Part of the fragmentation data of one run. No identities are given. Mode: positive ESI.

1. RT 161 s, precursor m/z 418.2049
123.044[44]; 165.052[13]; 235.147[9]; 236.128[100]; 237.133[26]; 253.154[86]; 254.156[13]; 320.104[4]; 369.073[4]; 418.205[31]

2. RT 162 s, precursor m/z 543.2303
189.042[14]; 233.071[22]; 279.140[15]; 453.203[20]; 455.151[16]; 458.221[29]; 497.226[100]; 524.266[15]; 525.275[18]; 541.261[14]

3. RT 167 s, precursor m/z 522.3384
87.044[3]; 89.060[42]; 133.086[48]; 177.111[19]; 221.138[7]; 503.306[100]; 504.309[21]; 505.312[5]; 520.333[89]; 522.337[5]

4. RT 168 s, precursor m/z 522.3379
89.060[41]; 133.086[43]; 134.089[3]; 177.112[20]; 221.138[6]; 503.306[100]; 504.310[22]; 505.308[4]; 520.333[94]; 522.339[5]

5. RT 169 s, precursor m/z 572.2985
147.044[41]; 150.092[17]; 186.110[17]; 204.123[17]; 206.117[27]; 277.192[19]; 372.226[14]; 426.264[18]; 518.257[15]; 572.298[100]

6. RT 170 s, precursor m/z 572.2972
147.045[21]; 150.091[8]; 206.118[19]; 277.190[6]; 278.199[5]; 372.228[10]; 518.265[18]; 569.313[100]; 570.316[41]; 572.298[48]

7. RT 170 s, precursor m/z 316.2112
81.073[13]; 99.081[9]; 123.158[10]; 130.036[8]; 214.099[7]; 228.023[8]; 247.175[9]; 247.953[9]; 264.020[11]; 316.213[100]

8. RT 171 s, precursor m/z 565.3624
87.044[4]; 89.060[35]; 133.086[41]; 177.112[21]; 221.138[6]; 265.165[5]; 547.333[100]; 548.337[24]; 549.339[6]; 565.363[42]

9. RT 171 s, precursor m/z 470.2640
119.050[13]; 137.057[16]; 145.027[29]; 147.044[30]; 177.053[50]; 206.117[21]; 236.127[39]; 307.197[21]; 324.227[14]; 470.265[100]

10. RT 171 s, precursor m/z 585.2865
165.109[7]; 230.089[6]; 288.173[8]; 323.096[5]; 352.050[6]; 355.155[5]; 418.090[5]; 489.142[6]; 583.293[10]; 585.291[100]

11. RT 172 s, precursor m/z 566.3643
89.059[22]; 133.085[25]; 177.112[12]; 221.138[4]; 265.166[2]; 547.332[64]; 548.336[15]; 549.338[4]; 564.359[100]; 566.365[6]

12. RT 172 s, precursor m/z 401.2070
107.049[8]; 123.044[18]; 165.052[7]; 220.132[49]; 221.137[11]; 236.127[40]; 237.158[57]; 253.155[39]; 271.109[8]; 401.204[100]

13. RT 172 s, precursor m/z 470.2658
145.026[12]; 147.045[21]; 177.053[26]; 206.114[7]; 236.127[30]; 253.153[10]; 307.206[9]; 324.230[12]; 399.192[6]; 470.266[100]

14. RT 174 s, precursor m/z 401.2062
89.060[7]; 122.161[6]; 123.044[21]; 165.052[13]; 220.132[44]; 221.138[6]; 236.128[52]; 237.157[36]; 253.157[37]; 401.204[100]

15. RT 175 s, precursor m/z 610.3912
89.060[23]; 133.086[25]; 134.089[2]; 177.111[11]; 221.138[3]; 591.359[49]; 592.362[14]; 593.362[3]; 608.385[100]; 610.390[7]

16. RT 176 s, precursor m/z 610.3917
87.044[3]; 89.060[21]; 133.085[18]; 177.113[10]; 221.137[3]; 591.359[43]; 592.361[12]; 593.362[3]; 608.386[100]; 610.391[7]

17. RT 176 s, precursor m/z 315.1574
89.058[11]; 133.087[11]; 144.078[6]; 177.114[12]; 221.136[6]; 251.080[13]; 277.096[7]; 293.146[13]; 296.178[7]; 315.156[100]

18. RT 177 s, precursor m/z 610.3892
89.060[18]; 133.085[21]; 177.111[10]; 221.136[2]; 265.165[2]; 591.359[42]; 592.362[13]; 593.364[2]; 608.385[100]; 610.390[7]

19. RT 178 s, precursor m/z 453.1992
141.104[8]; 179.037[9]; 219.081[8]; 221.174[8]; 259.167[11]; 348.716[8]; 365.228[9]; 450.231[8]; 451.157[8]; 453.200[100]

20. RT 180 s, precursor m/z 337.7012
89.060[100]; 133.085[76]; 144.079[23]; 166.091[36]; 177.114[52]; 188.101[25]; 210.118[14]; 240.114[18]; 315.159[17]; 318.191[14]

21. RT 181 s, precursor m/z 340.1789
88.044[5]; 89.061[9]; 103.078[4]; 160.076[9]; 166.088[8]; 177.102[9]; 201.089[4]; 329.683[6]; 338.176[7]; 340.177[100]

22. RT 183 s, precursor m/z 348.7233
80.055[14]; 89.060[88]; 102.070[15]; 124.075[21]; 133.085[100]; 177.115[26]; 199.125[11]; 265.160[16]; 340.206[13]; 347.163[11]

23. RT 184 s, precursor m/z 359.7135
89.060[100]; 133.085[57]; 144.075[22]; 166.089[46]; 177.113[28]; 188.101[38]; 210.117[38]; 232.128[13]; 277.097[9]; 351.202[33]

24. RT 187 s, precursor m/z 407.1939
124.081[8]; 195.001[7]; 199.120[6]; 213.043[7]; 243.192[7]; 293.207[7]; 368.198[7]; 404.869[7]; 405.208[11]; 407.195[100]

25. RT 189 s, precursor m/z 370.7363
89.060[100]; 102.068[15]; 111.071[15]; 124.080[14]; 133.086[74]; 155.098[24]; 175.095[9]; 177.112[53]; 221.135[16]; 362.219[10]

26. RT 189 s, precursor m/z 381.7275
89.059[75]; 90.063[23]; 133.086[100]; 166.091[38]; 177.112[36]; 178.115[41]; 188.103[36]; 210.113[20]; 362.228[26]; 373.209[26]

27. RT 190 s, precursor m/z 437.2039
190.125[8]; 207.051[7]; 230.143[7]; 300.082[7]; 318.196[7]; 331.137[6]; 352.134[7]; 391.150[8]; 397.722[7]; 437.207[100]

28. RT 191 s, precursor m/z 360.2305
160.111[7]; 166.085[17]; 175.122[8]; 180.101[8]; 206.118[100]; 207.119[14]; 218.116[35]; 235.145[58]; 236.147[22]; 360.230[58]

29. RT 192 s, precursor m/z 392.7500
89.060[100]; 102.069[16]; 124.079[14]; 133.086[85]; 155.101[42]; 177.111[58]; 199.120[18]; 221.138[29]; 384.236[14]; 391.191[15]

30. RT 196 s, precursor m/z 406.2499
87.042[11]; 89.061[100]; 102.068[10]; 124.081[21]; 133.087[86]; 155.098[21]; 167.071[9]; 177.111[51]; 199.128[17]; 221.138[17]

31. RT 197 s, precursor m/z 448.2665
89.061[63]; 133.086[100]; 144.077[17]; 166.088[14]; 177.111[31]; 221.135[13]; 243.149[14]; 276.158[14]; 439.250[60]; 446.310[15]

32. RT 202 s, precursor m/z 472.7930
89.060[100]; 103.041[14]; 124.080[27]; 133.085[99]; 146.095[16]; 155.099[28]; 175.096[18]; 177.112[56]; 199.125[18]; 221.141[37]

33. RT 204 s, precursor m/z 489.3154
89.058[86]; 103.040[24]; 133.086[100]; 177.110[73]; 188.102[49]; 221.137[27]; 243.151[24]; 472.296[43]; 480.801[42]; 483.283[22]

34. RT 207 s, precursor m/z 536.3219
89.060[73]; 133.086[100]; 177.112[43]; 221.137[24]; 232.128[18]; 516.313[17]; 524.833[29]; 527.307[26]; 527.811[22]; 536.317[17]

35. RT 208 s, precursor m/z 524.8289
89.058[68]; 133.087[100]; 155.098[19]; 177.110[61]; 199.124[16]; 221.139[22]; 243.152[19]; 265.169[20]; 523.270[13]; 524.833[18]

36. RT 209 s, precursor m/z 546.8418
87.042[12]; 89.059[100]; 133.086[90]; 175.097[11]; 177.110[57]; 188.103[16]; 199.126[18]; 221.136[18]; 243.149[25]; 545.287[12]

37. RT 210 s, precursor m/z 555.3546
89.059[56]; 133.085[74]; 177.111[71]; 232.128[26]; 265.166[25]; 546.848[100]; 547.340[49]; 547.843[30]; 549.317[57]; 555.359[52]

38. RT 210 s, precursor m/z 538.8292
89.059[61]; 102.069[16]; 124.083[24]; 133.085[64]; 134.086[16]; 155.101[24]; 177.114[100]; 199.127[15]; 221.139[56]; 243.152[17]

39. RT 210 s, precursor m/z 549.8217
89.060[100]; 131.070[11]; 133.085[87]; 177.112[58]; 188.102[14]; 221.136[23]; 243.147[10]; 265.164[23]; 546.846[11]; 547.352[15]

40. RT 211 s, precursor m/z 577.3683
89.060[60]; 133.085[100]; 177.112[33]; 193.049[23]; 221.137[20]; 265.165[18]; 568.855[61]; 569.354[36]; 571.334[30]; 577.367[41]

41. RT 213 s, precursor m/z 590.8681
89.059[80]; 102.068[18]; 133.086[100]; 177.112[75]; 188.105[12]; 199.125[18]; 221.137[47]; 243.154[16]; 560.345[13]; 590.871[29]

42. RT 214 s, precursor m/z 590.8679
89.059[100]; 90.064[10]; 102.066[22]; 133.088[57]; 177.111[16]; 178.115[10]; 199.125[21]; 221.139[28]; 589.310[24]; 590.865[13]

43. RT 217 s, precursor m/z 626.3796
89.059[20]; 133.085[22]; 177.111[22]; 199.126[8]; 221.141[8]; 541.009[8]; 623.031[100]; 623.875[8]; 624.037[20]; 624.369[11]

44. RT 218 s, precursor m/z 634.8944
89.059[100]; 102.069[20]; 131.072[17]; 133.085[85]; 177.112[77]; 188.104[16]; 221.146[20]; 243.156[18]; 633.331[25]; 634.899[55]

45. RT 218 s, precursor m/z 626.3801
89.060[15]; 133.086[19]; 177.111[22]; 221.136[16]; 265.164[4]; 290.933[5]; 541.006[8]; 623.034[100]; 624.031[25]; 624.369[5]

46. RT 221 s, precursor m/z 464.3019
89.060[100]; 102.067[35]; 124.080[27]; 133.088[89]; 155.100[26]; 177.111[75]; 199.126[69]; 221.138[46]; 243.148[17]; 283.176[17]

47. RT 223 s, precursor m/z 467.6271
89.058[100]; 111.071[15]; 124.079[20]; 133.085[50]; 155.101[18]; 177.112[27]; 190.122[13]; 215.128[20]; 221.135[22]; 243.148[27]

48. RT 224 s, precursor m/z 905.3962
332.127[3]; 343.168[4]; 344.195[3]; 489.204[4]; 597.219[4]; 597.266[3]; 889.373[3]; 891.377[3]; 903.393[4]; 905.396[100]

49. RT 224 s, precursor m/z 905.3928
243.089[5]; 305.096[4]; 309.803[4]; 536.200[4]; 597.226[6]; 612.222[4]; 655.703[4]; 872.781[4]; 876.338[4]; 905.393[100]

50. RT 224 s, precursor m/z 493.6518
89.059[100]; 102.067[46]; 124.082[27]; 133.085[97]; 146.093[15]; 155.095[29]; 177.112[48]; 199.125[18]; 210.118[17]; 221.139[27]

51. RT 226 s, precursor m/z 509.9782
87.045[23]; 89.060[54]; 102.069[20]; 133.086[100]; 146.094[14]; 177.113[46]; 199.124[14]; 221.138[13]; 243.151[18]; 276.156[15]

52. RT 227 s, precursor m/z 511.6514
80.054[29]; 89.060[92]; 133.085[100]; 144.077[36]; 155.099[44]; 177.114[89]; 199.122[32]; 221.139[27]; 243.154[50]; 265.164[56]

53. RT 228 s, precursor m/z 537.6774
89.059[90]; 124.080[25]; 131.072[19]; 133.085[96]; 174.077[19]; 177.112[100]; 221.138[45]; 243.145[19]; 533.984[21]; 535.374[21]

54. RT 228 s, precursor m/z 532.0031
87.043[26]; 89.059[67]; 102.067[20]; 124.080[19]; 133.086[100]; 155.101[26]; 177.111[65]; 199.124[18]; 221.135[38]; 265.164[32]

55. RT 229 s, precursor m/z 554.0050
87.045[16]; 89.059[55]; 133.086[100]; 144.081[16]; 177.113[48]; 210.114[16]; 221.133[31]; 243.147[15]; 295.693[15]; 548.332[18]

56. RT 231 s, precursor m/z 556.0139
89.058[100]; 133.086[97]; 177.111[40]; 188.100[18]; 203.110[20]; 221.138[36]; 548.319[19]; 553.385[21]; 554.254[17]; 554.328[19]

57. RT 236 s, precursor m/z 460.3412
130.052[21]; 148.061[23]; 149.065[8]; 177.113[10]; 195.137[6]; 295.227[13]; 355.140[7]; 458.207[7]; 458.326[26]; 460.339[100]

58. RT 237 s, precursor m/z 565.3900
175.120[12]; 205.052[8]; 214.117[8]; 227.114[8]; 371.237[8]; 423.284[10]; 483.280[9]; 547.387[10]; 549.462[9]; 565.395[100]

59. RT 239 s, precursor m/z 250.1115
134.045[11]; 165.023[10]; 182.052[78]; 183.051[20]; 189.103[8]; 194.051[9]; 212.088[7]; 217.142[11]; 234.237[8]; 250.112[100]

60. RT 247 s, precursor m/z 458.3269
81.068[3]; 209.048[2]; 229.071[2]; 281.309[2]; 351.187[5]; 369.194[3]; 424.205[3]; 433.149[3]; 438.342[2]; 458.327[100]

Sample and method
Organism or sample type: Homo sapiens
Mass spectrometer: maXis impact HD
Preparation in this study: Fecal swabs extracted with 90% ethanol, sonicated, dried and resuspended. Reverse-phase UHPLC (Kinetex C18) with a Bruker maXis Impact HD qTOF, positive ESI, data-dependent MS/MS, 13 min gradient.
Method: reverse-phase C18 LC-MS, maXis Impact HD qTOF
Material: stool (fecal swab)
Extract: 90% ethanol-water
Title: American Gut Phase 1 - Metabolomics
Keywords: human, stool, fecal, metabolome
Repository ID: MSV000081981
